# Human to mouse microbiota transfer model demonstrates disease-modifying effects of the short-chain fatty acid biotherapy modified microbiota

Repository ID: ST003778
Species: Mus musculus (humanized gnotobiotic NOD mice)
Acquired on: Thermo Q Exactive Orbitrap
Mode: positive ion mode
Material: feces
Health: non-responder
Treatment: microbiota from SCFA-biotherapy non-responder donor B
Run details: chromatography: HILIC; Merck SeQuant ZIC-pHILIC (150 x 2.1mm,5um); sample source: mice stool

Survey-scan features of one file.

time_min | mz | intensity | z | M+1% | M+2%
15.72 | 340.1872 | 1.8e6 | - | - | -
15.74 | 360.1765 | 5.0e6 | - | - | -
15.74 | 342.1664 | 4.4e6 | 1 | 18 | -
15.75 | 134.0814 | 5.5e6 | - | - | -
15.75 | 290.0874 | 2.1e6 | - | - | -
15.75 | 278.0875 | 1.4e6 | - | - | -
15.75 | 258.1089 | 1.3e6 | - | - | -
15.75 | 408.1655 | 1.3e6 | - | - | -
15.77 | 445.1936 | 4.9e6 | - | - | -
15.78 | 398.1329 | 2.7e6 | - | - | -
15.78 | 326.1451 | 1.4e6 | - | - | -
15.81 | 298.1039 | 3.4e6 | 1 | 15 | -
15.83 | 367.1140 | 2.4e6 | 1 | 24 | -
15.83 | 235.0928 | 1.6e6 | - | - | -
15.83 | 254.1241 | 1.3e6 | - | - | -
15.83 | 178.1079 | 1.1e6 | - | - | -
15.84 | 399.1452 | 4.0e6 | 1 | 25 | -
15.84 | 244.1297 | 1.3e6 | - | - | -
15.84 | 244.1661 | 1.1e6 | - | - | -
15.86 | 372.1855 | 3.4e6 | - | - | -
15.86 | 113.0711 | 2.6e6 | - | - | -
15.86 | 354.1663 | 1.4e6 | 1 | 37 | -
15.86 | 324.1494 | 1.1e6 | - | - | -
15.86 | 312.1566 | 1.1e6 | - | - | -
15.88 | 339.1548 | 1.5e6 | - | - | -
15.88 | 258.1452 | 1.3e6 | - | - | -
15.88 | 235.1375 | 1.2e6 | - | - | -
15.89 | 222.6143 | 2.2e6 | 2 | 17 | -
15.89 | 444.2212 | 1.7e6 | - | - | -
15.91 | 198.0855 | 4.2e6 | - | - | -
15.91 | 177.1003 | 1.5e6 | - | - | -
15.91 | 392.1308 | 1.2e6 | - | - | -
15.92 | 233.1250 | 1.6e6 | - | - | -
15.92 | 110.0572 | 1.3e6 | - | - | -
15.92 | 318.1490 | 1.3e6 | - | - | -
15.92 | 247.1600 | 1.2e6 | - | - | -
15.92 | 132.1023 | 1.2e6 | - | - | -
15.92 | 303.1179 | 1.1e6 | - | - | -
15.94 | 127.0687 | 2.1e6 | - | - | -
15.94 | 324.1921 | 1.8e6 | - | - | -
15.94 | 296.1614 | 1.5e6 | - | - | -
15.94 | 330.1187 | 1.3e6 | - | - | -
15.95 | 370.1731 | 3.5e6 | - | - | -
15.95 | 273.1201 | 2.9e6 | - | - | -
15.95 | 452.1763 | 1.9e6 | - | - | -
15.97 | 332.1568 | 3.1e6 | 1 | 13 | -
15.97 | 278.1869 | 1.7e6 | - | - | -
15.97 | 232.0821 | 1.5e6 | - | - | -
15.97 | 287.1235 | 1.3e6 | - | - | -
15.97 | 429.2465 | 1.2e6 | - | - | -
15.98 | 261.1565 | 2.2e6 | - | - | -
15.98 | 275.1726 | 1.2e6 | - | - | -
15.98 | 295.1506 | 1.2e6 | - | - | -
16.00 | 365.1059 | 2.2e6 | - | - | -
16.00 | 261.1199 | 1.2e6 | - | - | -
16.01 | 366.1301 | 1.2e6 | - | - | -
16.03 | 325.1492 | 1.5e6 | - | - | -
16.04 | 341.1226 | 4.9e6 | 1 | 9 | -
16.04 | 393.1868 | 1.4e6 | - | - | -
16.04 | 390.1997 | 1.3e6 | - | - | -
16.04 | 337.1981 | 1.3e6 | - | - | -
16.04 | 464.2037 | 1.1e6 | - | - | -
16.04 | 260.1358 | 1.1e6 | - | - | -
16.06 | 282.1547 | 1.8e6 | - | - | -
16.06 | 294.1309 | 1.6e6 | - | - | -
16.06 | 398.1921 | 1.3e6 | - | - | -
16.07 | 472.2083 | 4.5e6 | - | - | -
16.09 | 286.1517 | 5.6e6 | - | - | -
16.09 | 307.0963 | 2.3e6 | 1 | 18 | -
16.11 | 351.1767 | 5.4e6 | - | - | -
16.11 | 257.1502 | 4.3e6 | - | - | -
16.11 | 233.1502 | 4.2e6 | 1 | 15 | -
16.11 | 310.1769 | 2.3e6 | 1 | 19 | -
16.11 | 437.1888 | 1.4e6 | - | - | -
16.11 | 260.1199 | 1.1e6 | - | - | -
16.12 | 271.1289 | 2.5e6 | - | - | -
16.12 | 291.1546 | 2.0e6 | - | - | -
16.12 | 486.1823 | 2.0e6 | - | - | -
16.12 | 428.2479 | 1.8e6 | - | - | -
16.12 | 248.1610 | 1.4e6 | - | - | -
16.12 | 314.1839 | 1.4e6 | - | - | -
16.12 | 285.1446 | 1.1e6 | - | - | -
16.14 | 319.1620 | 4.0e6 | 1 | 17 | -
16.14 | 417.1867 | 3.3e6 | - | - | -
16.14 | 289.1149 | 2.5e6 | - | - | -
16.14 | 192.1389 | 1.5e6 | - | - | -
16.14 | 288.0758 | 1.4e6 | - | - | -
16.14 | 307.1503 | 1.3e6 | - | - | -
16.17 | 270.1454 | 1.9e6 | - | - | -
16.17 | 221.0774 | 1.8e6 | - | - | -
16.17 | 473.2120 | 1.3e6 | - | - | -
16.17 | 352.1810 | 1.2e6 | - | - | -
16.17 | 290.1348 | 1.2e6 | - | - | -
16.18 | 272.1357 | 5.3e6 | - | - | -
16.18 | 463.2042 | 3.1e6 | - | - | -
16.18 | 261.1448 | 2.5e6 | - | - | -
16.18 | 335.1587 | 1.5e6 | - | - | -
16.18 | 352.2164 | 1.2e6 | - | - | -
16.21 | 381.0800 | 5.8e6 | - | - | -
16.21 | 407.2296 | 2.8e6 | 1 | 26 | -
16.23 | 345.1064 | 1.3e6 | - | - | -
16.23 | 338.1842 | 1.2e6 | - | - | -
16.24 | 304.1873 | 6.0e6 | - | - | -
16.26 | 334.1616 | 5.6e6 | - | - | -
16.26 | 98.0602 | 3.7e6 | - | - | -
16.26 | 361.1583 | 3.1e6 | 1 | 24 | -
16.26 | 343.1618 | 1.8e6 | - | - | -
16.26 | 239.1507 | 1.2e6 | - | - | -
16.29 | 404.2148 | 4.5e6 | - | - | -
16.29 | 372.1165 | 1.4e6 | - | - | -
16.29 | 171.1498 | 1.3e6 | - | - | -
16.31 | 335.1640 | 1.1e6 | - | - | -
16.32 | 197.0985 | 2.9e6 | 2 | 18 | -
16.32 | 296.1346 | 1.4e6 | - | - | -
16.32 | 172.0722 | 1.3e6 | - | - | -
16.34 | 456.2137 | 1.9e6 | 1 | 34 | -
16.34 | 395.2023 | 1.8e6 | - | - | -
16.34 | 285.1569 | 1.7e6 | - | - | -
16.35 | 309.1295 | 1.5e6 | - | - | -
16.37 | 271.6423 | 2.0e6 | - | - | -
16.40 | 325.1610 | 2.4e6 | - | - | -
16.40 | 264.0720 | 2.2e6 | - | - | -
16.40 | 234.1455 | 1.3e6 | - | - | -
16.41 | 327.1069 | 4.0e6 | 1 | 16 | -
16.41 | 284.1221 | 1.5e6 | - | - | -
16.41 | 416.2151 | 1.4e6 | - | - | -
16.41 | 205.1190 | 1.2e6 | - | - | -
16.43 | 317.1463 | 5.3e6 | 1 | 15 | -
16.43 | 262.1515 | 2.2e6 | - | - | -
16.45 | 267.1351 | 1.2e6 | - | - | -
16.46 | 402.2020 | 1.1e6 | - | - | -
16.49 | 278.0877 | 1.6e6 | - | - | -
16.49 | 234.1090 | 1.4e6 | - | - | -
16.49 | 219.0982 | 1.4e6 | - | - | -
16.51 | 262.0501 | 1.2e6 | - | - | -
16.52 | 329.0981 | 2.7e6 | 1 | 22 | -
16.52 | 359.1798 | 1.1e6 | - | - | -
16.54 | 377.1548 | 3.0e6 | 1 | 18 | -
16.54 | 205.0825 | 2.1e6 | - | - | -
16.54 | 366.1880 | 1.4e6 | - | - | -
16.54 | 335.1010 | 1.2e6 | - | - | -
16.60 | 276.1555 | 4.6e6 | 1 | 10 | -
16.60 | 253.1192 | 1.2e6 | - | - | -
16.60 | 246.1089 | 1.2e6 | - | - | -
16.61 | 204.1348 | 1.3e6 | - | - | -
16.63 | 301.1165 | 1.2e6 | - | - | -
16.66 | 413.2293 | 1.1e6 | 1 | 36 | -
16.68 | 349.1246 | 1.6e6 | - | - | -
16.69 | 329.1565 | 2.6e6 | - | - | -
16.71 | 393.2139 | 3.0e6 | 1 | 26 | -
16.72 | 217.1301 | 1.4e6 | - | - | -
16.74 | 148.0972 | 3.2e6 | - | - | -
16.74 | 160.9018 | 2.3e6 | - | - | -
16.75 | 471.2197 | 1.3e6 | - | - | -
16.75 | 523.2071 | 1.2e6 | - | - | -
16.75 | 344.1820 | 1.1e6 | - | - | -
16.77 | 94.9297 | 2.7e6 | - | - | -
16.77 | 543.1335 | 2.7e6 | - | - | -
16.77 | 304.1619 | 1.5e6 | - | - | -
16.77 | 286.1518 | 1.3e6 | - | - | -
16.80 | 218.0431 | 3.2e6 | - | - | -
16.80 | 275.0765 | 1.3e6 | - | - | -
16.81 | 176.8759 | 2.6e6 | - | - | -
16.81 | 310.1768 | 1.5e6 | - | - | -
16.81 | 403.2555 | 1.1e6 | - | - | -
16.83 | 250.0515 | 5.0e6 | - | - | -
16.83 | 257.0903 | 4.6e6 | 1 | 10 | 9
16.83 | 202.1318 | 4.4e6 | - | - | -
16.84 | 522.2038 | 5.4e6 | - | - | -
16.84 | 350.1459 | 2.0e6 | - | - | -
16.86 | 285.1813 | 1.5e6 | - | - | -
16.88 | 146.1655 | 3.5e6 | - | - | -
16.88 | 132.1022 | 3.0e6 | - | - | -
16.88 | 285.0964 | 1.5e6 | - | - | -
16.88 | 247.1049 | 1.2e6 | - | - | -
16.91 | 347.2293 | 2.7e6 | 1 | 24 | -
16.91 | 222.1090 | 1.3e6 | - | - | -
16.92 | 448.2047 | 5.0e6 | - | - | -
16.92 | 326.0496 | 3.0e6 | - | - | -
16.92 | 160.1336 | 1.3e6 | - | - | -
16.94 | 232.1410 | 5.1e6 | - | - | -
16.94 | 144.0659 | 3.8e6 | - | - | -
16.94 | 320.1100 | 2.0e6 | - | - | -
16.94 | 491.3004 | 1.7e6 | - | - | -
16.94 | 244.1296 | 1.4e6 | - | - | -
16.95 | 584.1595 | 2.8e6 | - | - | -
16.95 | 163.0801 | 2.2e6 | - | - | -
16.97 | 449.2078 | 1.4e6 | - | - | -
16.97 | 191.1396 | 1.1e6 | - | - | -
16.97 | 388.2083 | 1.1e6 | - | - | -
16.98 | 287.1012 | 1.8e6 | - | - | -
16.98 | 308.1290 | 1.3e6 | - | - | -
17.00 | 224.1290 | 1.2e6 | - | - | -
17.00 | 705.1846 | 1.1e6 | - | - | -
17.01 | 309.0867 | 1.4e6 | - | - | -
17.01 | 654.2457 | 1.3e6 | - | - | -
17.01 | 198.1607 | 1.2e6 | - | - | -
17.01 | 277.1037 | 1.1e6 | - | - | -
17.03 | 437.2399 | 2.1e6 | - | - | -
17.04 | 319.0984 | 3.4e6 | - | - | -
